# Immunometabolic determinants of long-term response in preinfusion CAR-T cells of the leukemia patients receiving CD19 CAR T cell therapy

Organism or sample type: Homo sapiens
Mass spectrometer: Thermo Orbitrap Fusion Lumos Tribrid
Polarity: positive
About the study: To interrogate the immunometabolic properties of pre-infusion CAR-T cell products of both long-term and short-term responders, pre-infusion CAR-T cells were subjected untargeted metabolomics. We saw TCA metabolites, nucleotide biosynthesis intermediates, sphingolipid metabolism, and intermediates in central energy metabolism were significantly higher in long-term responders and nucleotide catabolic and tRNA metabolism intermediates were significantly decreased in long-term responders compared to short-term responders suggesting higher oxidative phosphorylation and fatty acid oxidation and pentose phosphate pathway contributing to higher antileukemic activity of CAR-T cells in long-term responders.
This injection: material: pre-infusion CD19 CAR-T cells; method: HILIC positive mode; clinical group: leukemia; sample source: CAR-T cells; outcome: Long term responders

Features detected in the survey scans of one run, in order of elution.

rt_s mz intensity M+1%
89 80.0494 7.9e5 -
89 226.1803 8.6e5 18
89 244.1909 5.3e5 -
89 138.0661 2.7e5 -
89 86.0838 2.5e5 -
89 158.0924 2.4e5 -
89 175.0978 2.3e5 -
89 167.0927 1.8e5 -
89 206.1035 1.2e5 -
89 103.0502 1.1e5 -
89 215.1037 1.1e5 -
89 214.1085 1.1e5 -
89 167.0814 9.4e4 -
90 140.0818 9.1e5 -
90 163.0978 9.1e5 -
90 122.0714 8.9e5 -
90 161.0821 3.9e5 -
90 176.0931 3.2e5 -
90 179.0928 3.1e5 -
90 134.0712 1.9e5 -
90 121.0635 1.8e5 -
90 80.0245 1.5e5 -
90 466.3291 1.4e5 -
90 108.0556 1.4e5 -
90 79.0416 1.2e5 -
90 135.0665 1.1e5 -
90 152.0819 1.1e5 -
90 702.5622 9.5e4 -
90 169.1699 9.3e4 -
91 136.0869 4.7e5 -
91 149.0822 4.2e5 -
91 231.1353 1.8e5 -
91 84.0556 1.6e5 -
91 189.1136 1.2e5 -
91 230.1395 1.2e5 -
91 359.1246 1.1e5 -
91 401.3454 9.3e4 -
91 126.1025 3.5e5 -
91 137.0821 3.3e5 -
91 165.1134 2.9e5 -
91 394.1541 1.3e5 -
91 150.1026 1.3e5 -
91 167.1291 9.7e4 -
92 123.0613 3.1e5 -
92 123.0604 3.6e5 -
92 198.1852 1.5e5 -
93 115.0865 9.0e5 -
93 227.2119 1.6e5 -
94 124.0523 7.7e5 -
94 216.1343 1.9e5 -
95 289.0072 3.0e5 -
95 155.1067 1.4e5 -
96 438.9894 1.0e5 -
97 75.0552 2.1e5 -
97 168.9825 1.9e5 -
98 163.0978 1.0e6 -
98 138.1025 3.8e5 -
98 86.0838 3.2e5 -
98 192.1245 2.8e5 -
98 119.0815 2.6e5 -
98 96.0556 2.6e5 -
98 178.2846 2.1e5 -
98 217.1198 1.9e5 -
98 184.1082 1.5e5 -
98 103.0502 1.5e5 -
98 214.1084 1.3e5 -
98 139.0977 1.2e5 -
98 156.0768 1.2e5 -
98 167.0816 1.0e5 -
98 254.1751 1.0e5 -
98 126.0913 9.9e4 -
98 102.0913 4.1e5 -
98 155.9742 1.2e5 -
98 209.1536 1.0e5 -
98 213.1487 9.7e4 -
98 184.1332 9.5e4 -
98 339.3450 9.5e4 -
99 170.1287 2.3e5 -
99 171.1127 9.9e4 -
99 90.0549 1.3e5 -
100 80.0494 8.8e5 8
100 146.9804 4.4e5 -
100 288.0391 2.2e5 -
100 234.1490 1.4e5 -
101 140.0818 1.1e6 -
101 163.0978 1.1e6 -
101 136.0869 5.6e5 -
101 161.0821 4.6e5 -
101 149.0822 4.5e5 -
101 137.0819 2.5e5 -
101 148.0870 2.1e5 -
101 227.1755 1.9e5 -
101 125.0821 1.5e5 -
101 121.0761 1.1e5 -
101 128.1182 1.1e5 -
102 119.0604 3.3e5 -
102 270.1454 1.6e5 -
102 274.0235 1.2e5 -
102 228.1236 9.5e4 -
102 213.1125 9.4e4 -
102 113.1073 8.7e5 -
102 123.0604 4.4e5 -
102 290.0345 1.1e5 -
102 304.1757 1.1e5 -
103 114.0913 9.8e5 -
103 250.0253 4.2e5 -
103 121.1012 2.0e5 -
103 290.1600 1.8e5 -
103 188.1283 1.3e5 -
103 316.1756 1.2e5 -
103 223.1692 1.2e5 -
103 202.0887 1.2e5 -
103 242.2115 1.2e5 -
103 315.0501 1.1e5 -
103 123.0803 7.4e5 -
103 336.3263 1.9e5 -
103 250.1439 1.7e5 -
103 224.1283 1.4e5 -
103 105.0698 1.2e5 -
103 269.1384 9.9e4 -
104 269.0996 2.0e5 -
104 111.0804 1.9e5 -
104 165.0909 1.4e5 -
104 220.1696 1.3e5 -
104 253.1435 1.2e5 -
104 344.2278 1.1e5 -
104 302.1965 1.0e5 -
104 297.2426 9.4e4 -
104 123.0998 9.2e5 -
104 141.0910 1.4e5 -
104 101.0597 1.2e5 -
104 220.1332 1.2e5 -
104 239.1642 1.1e5 -
104 126.9719 9.8e4 -
104 158.0963 9.5e4 -
105 186.1490 1.0e5 -
105 352.1421 9.9e4 -
106 137.0820 2.1e5 -
106 238.1439 1.3e5 -
107 115.0865 9.3e5 -
107 137.0709 1.4e5 -
107 227.0093 1.2e5 -
108 74.0938 1.4e5 -
109 140.0818 9.0e5 -
109 125.0841 1.3e5 -
109 110.0712 1.0e6 -
109 163.0978 7.3e5 -
109 137.0821 2.4e5 -
109 237.1486 9.5e4 -
110 338.3418 3.4e5 -
110 276.1958 2.0e5 -
110 171.1128 9.8e4 -
110 236.1647 9.4e4 -
111 123.0803 8.8e5 -
111 198.1489 4.5e5 -
111 288.2898 4.4e5 -
111 316.3212 2.6e5 -
111 361.9612 1.0e5 -
111 278.1750 1.0e5 -
111 311.1854 9.7e4 -
111 114.0912 8.4e5 9
111 113.1073 8.1e5 -
111 208.9986 1.9e5 -
111 294.2065 1.1e5 -
111 242.1752 9.9e4 -
112 115.0865 8.5e5 8
112 126.1026 4.4e5 -
112 153.1135 3.0e5 -
113 133.1011 9.4e4 -
114 114.0913 8.4e5 -
114 344.2279 1.5e5 -
114 134.0811 1.1e5 -
114 120.0656 9.8e4 -
115 123.0802 8.0e5 -
115 156.1383 2.2e5 -
115 396.9789 1.1e5 -
115 402.9877 9.7e4 -
116 116.1069 3.2e5 -
116 96.0681 2.8e5 -
116 100.0393 1.2e5 -
116 114.0742 1.2e5 -
116 289.2932 1.0e5 -
116 115.0865 8.9e5 -
116 174.1489 8.4e5 11
116 137.0820 2.3e5 -
116 329.0053 1.1e5 -
117 250.9879 1.7e5 -
118 210.0091 2.8e5 -
118 168.0655 1.3e5 -
118 183.0877 1.0e5 -
118 121.0842 9.5e4 -
119 114.0913 8.4e5 -
119 123.0801 7.0e5 -
119 208.0208 1.1e5 -
119 355.9523 9.4e4 -
119 758.5680 1.2e5 -
119 664.4564 1.1e5 -
120 214.1083 1.5e5 -
120 228.1236 1.1e5 -
120 236.1649 1.1e5 -
